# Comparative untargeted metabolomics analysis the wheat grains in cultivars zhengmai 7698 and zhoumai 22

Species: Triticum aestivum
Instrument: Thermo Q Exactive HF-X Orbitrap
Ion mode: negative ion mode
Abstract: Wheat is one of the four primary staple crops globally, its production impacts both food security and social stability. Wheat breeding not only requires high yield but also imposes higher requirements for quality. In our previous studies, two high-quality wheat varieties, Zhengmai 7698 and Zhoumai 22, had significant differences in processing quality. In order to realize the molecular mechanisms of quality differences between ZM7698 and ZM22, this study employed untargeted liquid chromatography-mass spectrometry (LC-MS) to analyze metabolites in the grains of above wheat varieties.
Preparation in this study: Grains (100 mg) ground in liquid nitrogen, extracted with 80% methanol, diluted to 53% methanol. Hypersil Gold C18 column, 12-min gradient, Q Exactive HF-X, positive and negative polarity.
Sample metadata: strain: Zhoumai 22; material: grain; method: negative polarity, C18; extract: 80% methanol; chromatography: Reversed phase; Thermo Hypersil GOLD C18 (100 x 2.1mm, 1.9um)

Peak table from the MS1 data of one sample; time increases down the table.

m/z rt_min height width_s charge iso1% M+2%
553.1566 5.38 2.2e6 5 - - -
267.0875 5.38 1.8e6 10 - - -
567.0949 5.38 1.6e6 3 - - -
387.1302 5.39 9.5e6 5 1 17 -
183.0656 5.39 8.7e6 5 - - -
603.1703 5.39 7.4e6 6 1 33 -
455.1176 5.39 5.0e6 5 - - -
457.1359 5.39 3.8e6 6 - - -
179.0345 5.39 3.0e6 10 - - -
577.2150 5.39 2.5e6 6 - - -
211.0972 5.39 2.3e6 4 - - -
509.1668 5.39 2.2e6 5 - - -
601.1773 5.39 1.8e6 5 - - -
423.2499 5.39 1.5e6 13 - - -
332.1254 5.39 7.0e6 5 1 15 -
533.1876 5.39 6.4e6 5 1 27 -
627.2302 5.39 3.5e6 5 1 36 -
186.9818 5.39 2.5e6 17 - - -
363.0757 5.39 2.2e6 4 - - -
281.0667 5.39 1.9e6 7 - - -
827.2633 5.39 1.8e6 5 - - -
469.1171 5.39 1.7e6 3 - - -
491.1938 5.39 1.6e6 2 - - -
649.2121 5.40 7.1e6 5 1 29 -
329.1395 5.40 4.4e6 9 - - -
484.1827 5.40 3.6e6 5 - - -
417.1776 5.40 3.4e6 9 - - -
473.1668 5.40 3.0e6 7 - - -
468.1506 5.40 2.3e6 5 - - -
145.0071 5.40 2.1e6 20 - - -
109.0283 5.40 1.8e6 5 - - -
354.1074 5.40 1.6e6 4 - - -
322.0933 5.40 1.5e6 4 - - -
871.2897 5.40 1.4e6 4 - - -
493.1545 5.40 1.4e6 3 - - -
194.9880 5.41 7.1e6 15 - - -
459.1511 5.41 6.9e6 5 1 21 -
633.1803 5.41 6.8e6 6 1 34 -
345.1171 5.41 4.9e6 4 - - -
979.3098 5.41 3.0e6 5 1 46 -
547.2402 5.41 2.9e6 5 - - -
359.1501 5.41 2.8e6 5 - - -
669.2604 5.41 2.5e6 3 - - -
530.1883 5.41 2.2e6 4 - - -
259.1188 5.41 1.9e6 25 - - -
359.1141 5.41 1.5e6 5 - - -
210.0768 5.41 1.5e6 6 - - -
361.1511 5.41 1.3e6 10 - - -
623.2346 5.41 1.3e6 4 - - -
521.1675 5.41 1.3e6 2 - - -
211.0245 5.42 5.3e6 5 - - -
255.1239 5.42 4.7e6 6 - - -
287.1502 5.42 3.5e6 16 - - -
539.1413 5.42 3.3e6 5 - - -
295.0824 5.42 3.0e6 16 - - -
949.2984 5.42 2.8e6 5 1 43 -
459.1109 5.42 2.2e6 5 - - -
607.2029 5.42 2.0e6 4 - - -
1225.3823 5.42 1.9e6 3 - - -
637.2146 5.42 1.8e6 5 - - -
419.1348 5.42 1.7e6 10 - - -
597.2206 5.42 1.6e6 4 - - -
531.2453 5.42 1.6e6 15 - - -
499.1807 5.42 1.6e6 3 - - -
807.3080 5.42 1.5e6 7 - - -
621.1826 5.42 1.5e6 3 - - -
243.1714 5.42 1.5e6 3 - - -
185.0813 5.42 1.3e6 8 - - -
551.2141 5.43 7.5e6 5 1 29 -
389.1245 5.43 6.3e6 5 1 19 -
577.1569 5.43 4.4e6 5 - - -
609.1819 5.43 3.5e6 6 - - -
528.1987 5.43 2.1e6 7 - - -
639.2504 5.43 2.0e6 3 - - -
373.0936 5.43 1.5e6 3 - - -
327.1238 5.43 1.4e6 4 - - -
215.0824 5.43 1.3e6 4 - - -
195.0295 5.44 8.6e6 5 - - -
212.9977 5.44 7.0e6 10 - - -
501.1616 5.44 4.6e6 10 - - -
577.1928 5.44 2.6e6 5 - - -
579.1730 5.44 2.6e6 5 - - -
615.2086 5.44 2.4e6 5 - - -
429.0995 5.44 2.4e6 5 - - -
227.0924 5.44 2.2e6 7 - - -
421.1633 5.44 2.1e6 6 - - -
467.1770 5.44 2.0e6 7 - - -
206.0819 5.44 2.0e6 4 - - -
297.1344 5.44 1.9e6 5 - - -
272.9805 5.44 1.7e6 25 - - -
259.0726 5.44 1.7e6 4 - - -
221.0453 5.44 1.5e6 3 - - -
409.1719 5.44 1.5e6 5 - - -
491.1565 5.44 1.5e6 3 - - -
799.2330 5.44 1.5e6 4 - - -
759.1761 5.44 1.4e6 2 - - -
595.2040 5.45 9.1e6 6 1 30 -
323.1259 5.45 6.9e6 4 1 19 -
385.1869 5.45 4.7e6 6 - - -
533.1669 5.45 4.3e6 5 1 28 -
570.1736 5.45 4.2e6 5 1 33 -
299.0140 5.45 3.8e6 76 - - -
131.0703 5.45 2.9e6 5 - - -
611.2566 5.45 2.6e6 5 - - -
721.2374 5.45 2.3e6 5 - - -
115.0389 5.45 2.2e6 5 - - -
369.1346 5.45 2.0e6 6 - - -
561.2195 5.45 1.8e6 5 - - -
205.1230 5.45 1.6e6 9 - - -
783.2731 5.45 1.4e6 3 - - -
483.1489 5.46 1.0e7 6 1 20 -
434.1071 5.46 6.4e6 4 1 26 -
590.2102 5.46 3.1e6 4 - - -
142.0652 5.46 2.9e6 4 - - -
443.1568 5.46 2.5e6 8 - - -
759.2522 5.46 2.5e6 9 - - -
511.2399 5.46 2.4e6 9 - - -
437.1437 5.46 2.0e6 6 - - -
385.0935 5.46 1.9e6 3 - - -
733.2001 5.46 1.9e6 9 - - -
457.1929 5.46 1.4e6 3 - - -
595.3339 5.46 1.4e6 5 - - -
509.1303 5.46 1.3e6 3 - - -
1347.4178 5.46 1.3e6 5 - - -
427.1974 5.47 7.5e6 8 1 23 -
159.0655 5.47 6.1e6 5 - - -
579.2092 5.47 5.2e6 4 1 25 -
473.2034 5.47 4.0e6 11 - - -
481.1375 5.47 3.7e6 6 - - -
363.1665 5.47 3.5e6 5 - - -
250.0721 5.47 2.5e6 5 - - -
554.1782 5.47 2.3e6 5 - - -
268.0809 5.47 1.9e6 3 - - -
769.2222 5.47 1.9e6 3 - - -
529.0969 5.47 1.8e6 2 - - -
341.0666 5.47 1.7e6 8 - - -
663.2503 5.47 1.6e6 2 - - -
729.2412 5.47 1.5e6 5 - - -
1317.4068 5.47 1.5e6 5 - - -
537.1257 5.47 1.5e6 4 - - -
471.1870 5.47 1.4e6 3 - - -
265.0304 5.47 1.3e6 7 - - -
502.1651 5.47 1.3e6 7 - - -
142.9916 5.48 5.8e6 27 - - -
281.1397 5.48 4.7e6 4 - - -
152.9960 5.48 4.6e6 47 - - -
334.1511 5.48 3.2e6 3 - - -
180.9914 5.48 2.9e6 23 - - -
465.1980 5.48 2.6e6 12 - - -
200.9973 5.48 2.4e6 70 - - -
171.0063 5.48 2.0e6 67 - - -
753.2265 5.48 1.9e6 12 - - -
407.2536 5.48 1.7e6 10 - - -
413.1459 5.48 1.4e6 5 - - -
292.9897 5.48 1.3e6 12 - - -
643.2005 5.48 1.3e6 3 - - -
433.2089 5.49 9.3e6 12 1 23 -
241.0103 5.49 9.2e6 23 - - -
249.0616 5.49 6.5e6 6 - - -
491.1935 5.49 4.0e6 3 - - -
223.0194 5.49 3.5e6 33 - - -
521.2037 5.49 3.5e6 8 - - -
479.1227 5.49 3.2e6 5 - - -
248.9991 5.49 3.0e6 36 - - -
239.0139 5.49 2.6e6 56 - - -
503.1570 5.49 2.5e6 7 - - -
507.1509 5.49 2.5e6 5 - - -
537.1615 5.49 2.4e6 6 - - -
609.1478 5.49 2.3e6 3 - - -
445.1387 5.49 2.3e6 5 - - -
487.1054 5.49 2.2e6 5 - - -
215.0131 5.49 2.1e6 43 - - -
591.2315 5.49 2.0e6 5 - - -
933.3064 5.49 1.9e6 5 - - -
237.0807 5.49 1.6e6 3 - - -
449.1482 5.49 1.5e6 4 - - -
335.1351 5.49 1.4e6 9 - - -
905.2348 5.50 2.2e6 4 - - -
377.0993 5.50 2.2e6 4 - - -
283.0860 5.52 4.0e6 5 - - -
511.1437 5.52 1.7e6 4 - - -
190.0504 5.52 1.4e6 4 - - -
267.0723 5.53 6.7e6 5 - - -
805.2939 5.53 6.4e6 5 1 45 -
637.1783 5.53 5.9e6 4 1 33 -
161.0811 5.53 5.3e6 4 - - -
181.0501 5.53 4.8e6 4 - - -
233.0038 5.53 4.2e6 47 - - -
225.1130 5.53 4.2e6 5 - - -
164.9961 5.53 3.6e6 47 - - -
743.2564 5.53 3.5e6 5 1 45 -
479.2137 5.53 3.4e6 9 - - -
845.2508 5.53 3.4e6 5 1 46 -
241.1193 5.53 3.2e6 4 - - -
615.1702 5.53 3.1e6 4 - - -
775.2826 5.53 3.0e6 5 1 42 -
817.2945 5.53 2.7e6 5 1 50 -
195.0071 5.53 2.6e6 26 - - -
319.0941 5.53 2.4e6 6 - - -
847.3040 5.53 2.3e6 4 1 53 -
